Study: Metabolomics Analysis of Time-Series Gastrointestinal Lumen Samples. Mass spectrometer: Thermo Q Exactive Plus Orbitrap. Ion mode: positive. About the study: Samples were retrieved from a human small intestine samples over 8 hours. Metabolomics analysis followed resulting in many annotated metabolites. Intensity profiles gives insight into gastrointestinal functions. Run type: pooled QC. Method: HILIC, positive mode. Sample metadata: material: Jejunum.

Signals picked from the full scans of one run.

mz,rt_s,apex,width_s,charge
344.2807,250,2.6e5,6,-
77.0388,251,1.4e6,2,-
124.0397,251,5.0e5,5,-
347.1863,251,2.9e5,7,1
214.0293,252,3.8e5,5,-
392.2443,252,3.6e5,8,-
86.0966,252,2.4e5,8,-
74.0966,253,1.8e6,2,-
102.1280,253,1.4e6,2,-
301.1193,253,1.1e6,14,1
77.0388,253,1.5e6,2,1
123.1001,254,8.1e5,12,-
102.1280,254,1.3e6,1,-
342.2649,254,7.8e5,15,1
214.1492,254,5.9e5,6,1
74.0966,254,1.6e6,3,-
152.1075,254,4.5e5,11,-
252.1100,254,2.3e5,8,-
60.0448,255,8.3e5,5,-
77.0388,255,1.7e6,4,-
214.0334,255,5.8e5,12,-
135.1019,256,6.3e5,25,-
257.1142,257,2.6e5,7,-
314.2335,257,2.2e5,10,-
101.0793,257,5.6e5,4,-
239.1184,257,3.2e5,11,1
214.0363,257,3.1e5,3,-
88.1123,258,1.2e6,9,-
151.0970,258,8.0e5,97,-
61.0400,259,5.7e5,2,-
214.0297,259,4.1e5,3,-
74.0966,260,1.6e6,3,-
102.1280,260,1.5e6,6,-
101.0794,260,5.2e5,2,-
214.1502,260,4.0e5,2,-
214.1095,262,2.6e5,3,-
163.1333,262,1.1e6,117,-
60.0448,262,9.4e5,3,1
74.0966,262,1.7e6,5,-
61.0400,262,6.2e5,31,-
406.1872,262,3.4e5,6,1
214.0711,262,2.7e5,34,-
102.1280,262,1.6e6,4,-
412.3070,262,3.6e5,5,1
239.1494,262,2.2e5,27,-
214.1469,264,5.7e5,5,-
118.0656,265,2.4e6,3,-
88.1124,265,1.1e6,2,-
101.0793,265,6.2e5,31,-
135.0921,265,5.0e5,5,-
212.1038,265,1.0e6,5,1
100.1123,265,5.0e5,7,-
168.1236,265,3.4e5,110,-
302.2335,266,1.9e6,9,1
214.0329,266,5.9e5,14,1
230.1410,266,3.3e5,46,-
74.0966,268,1.6e6,3,-
328.2492,268,1.2e6,9,1
316.2493,268,3.4e5,9,-
466.2999,268,2.1e6,5,1
501.3370,268,1.6e6,5,1
484.3105,268,1.1e6,5,1
60.0448,268,8.8e5,9,-
529.3685,268,7.8e5,5,1
80.1343,268,6.0e5,3,-
214.1442,268,3.5e5,5,-
506.2926,268,4.7e5,5,1
237.0700,269,8.2e5,7,-
102.1280,269,1.7e6,5,-
97.0763,269,1.0e6,3,1
214.1476,269,6.0e5,4,1
197.0674,269,5.2e5,4,-
170.0605,269,3.4e5,5,1
74.0966,270,1.7e6,4,-
77.0388,270,1.6e6,14,1
245.0927,270,7.8e5,5,1
80.1343,270,7.5e5,4,-
338.2335,270,2.3e5,8,1
176.0712,271,2.2e6,6,1
123.1005,271,8.3e5,3,-
214.1498,271,5.1e5,7,-
454.3483,271,3.0e5,11,-
118.0655,272,2.5e6,3,-
88.1123,272,1.3e6,3,-
81.0337,272,3.9e5,7,-
289.0563,272,3.8e5,5,-
192.1026,272,2.9e5,8,-
86.0603,272,2.8e5,5,-
74.0966,273,1.7e6,3,1
227.0670,273,3.0e5,5,-
92.0372,273,2.6e5,12,-
314.2335,273,9.9e5,7,-
386.2912,274,1.7e6,8,1
472.3048,274,1.3e6,6,1
151.0619,274,1.1e6,5,1
453.3448,274,1.1e6,10,-
283.1045,274,7.8e5,6,1
84.0640,274,3.3e5,54,-
77.0387,275,1.4e6,5,-
135.1020,275,6.1e5,31,-
214.1455,275,5.6e5,4,-
138.0918,276,7.9e5,7,-
358.2598,277,2.1e6,6,1
494.3489,277,4.9e5,6,1
539.4073,277,2.4e5,6,1
89.0599,277,2.3e5,23,-
184.0644,277,1.8e6,5,1
466.2999,277,1.6e6,4,1
501.3371,277,1.4e6,4,1
484.3106,277,8.3e5,3,1
229.1223,277,3.9e5,4,-
506.2927,277,3.2e5,4,1
198.1773,277,2.2e5,4,-
226.1194,278,7.2e5,5,1
529.3686,278,5.3e5,4,1
384.2755,278,2.4e5,9,1
60.0448,278,8.8e5,4,-
104.1073,278,3.3e5,4,-
111.0920,278,3.3e5,41,-
194.1181,278,3.1e5,10,-
356.2441,279,3.2e5,6,-
77.0388,279,1.6e6,2,-
130.0867,279,3.4e5,4,-
206.1030,279,2.3e5,5,-
88.1123,280,1.3e6,4,-
69.0450,280,1.2e6,1,-
300.2180,280,4.3e5,7,1
125.0713,280,2.2e5,20,-
60.0448,281,9.3e5,2,-
306.1194,281,2.3e5,5,-
206.0516,281,1.3e6,9,-
205.0436,281,6.5e5,8,-
124.0873,281,5.1e5,114,-
225.0699,282,1.2e6,8,-
100.1123,282,1.1e6,5,1
146.9808,282,9.2e5,49,1
270.1279,282,6.5e5,7,-
484.3646,282,5.5e5,19,-
251.0492,282,4.7e5,8,-
334.1505,282,4.7e5,7,1
252.1171,282,3.4e5,6,-
329.1756,282,2.9e5,7,1
130.1595,282,2.3e5,15,-
180.1024,282,2.2e5,8,-
102.1280,282,2.1e6,17,-
142.1231,282,2.4e5,5,-
214.1023,283,1.0e6,22,-
138.0918,283,8.2e5,11,1
223.0545,283,3.3e5,9,-
479.1197,283,2.3e5,5,1
328.1189,283,9.9e5,5,1
312.2179,283,2.6e5,8,-
60.0448,284,8.5e5,3,-
98.0967,284,5.0e5,5,1
150.1031,284,3.9e5,6,-
166.0868,284,6.4e5,7,1
130.1594,284,2.7e5,8,-
324.1927,284,2.6e5,6,-
288.2178,284,2.7e5,5,-
123.1001,285,1.0e6,21,1
227.1032,285,7.1e5,4,1
118.0866,285,4.0e5,31,-
88.1123,286,1.4e6,7,-
214.0999,286,9.4e5,15,-
214.1475,286,6.5e5,13,-
214.0358,286,5.0e5,9,-
72.0810,286,2.3e5,43,-
74.0966,287,2.5e6,9,-
78.0340,287,3.0e5,4,-
144.9826,287,2.2e6,81,-
95.0624,287,1.1e6,4,-
146.9807,288,1.1e6,9,-
585.2722,288,6.8e5,2,1
93.0576,288,5.4e5,4,-
274.2749,288,4.8e5,25,-
79.0418,288,3.1e5,5,-
103.9558,288,3.0e5,15,-
150.0918,288,9.6e5,7,-
584.2640,288,3.9e5,3,-
116.1437,288,3.3e5,19,-
121.9665,288,2.6e5,15,-
655.2776,288,2.5e5,2,-
310.2022,289,1.2e6,5,1
214.1438,289,2.7e5,3,-
347.1247,289,2.6e5,3,-
111.0556,289,2.3e5,21,-
358.2597,289,1.6e6,4,1
136.0622,289,9.2e5,3,-
60.0641,289,3.2e5,12,-
176.1287,289,2.8e5,3,-
444.3121,289,2.4e5,3,-
257.1140,289,9.8e5,4,1
79.0214,289,2.5e5,4,-
80.0497,289,2.5e5,14,-
94.0695,290,1.0e6,5,-
268.2643,290,9.8e5,2,-
735.5902,290,7.0e5,2,-
488.2784,290,2.4e5,2,-
472.3044,290,2.4e6,8,1
585.3771,290,3.3e5,2,-
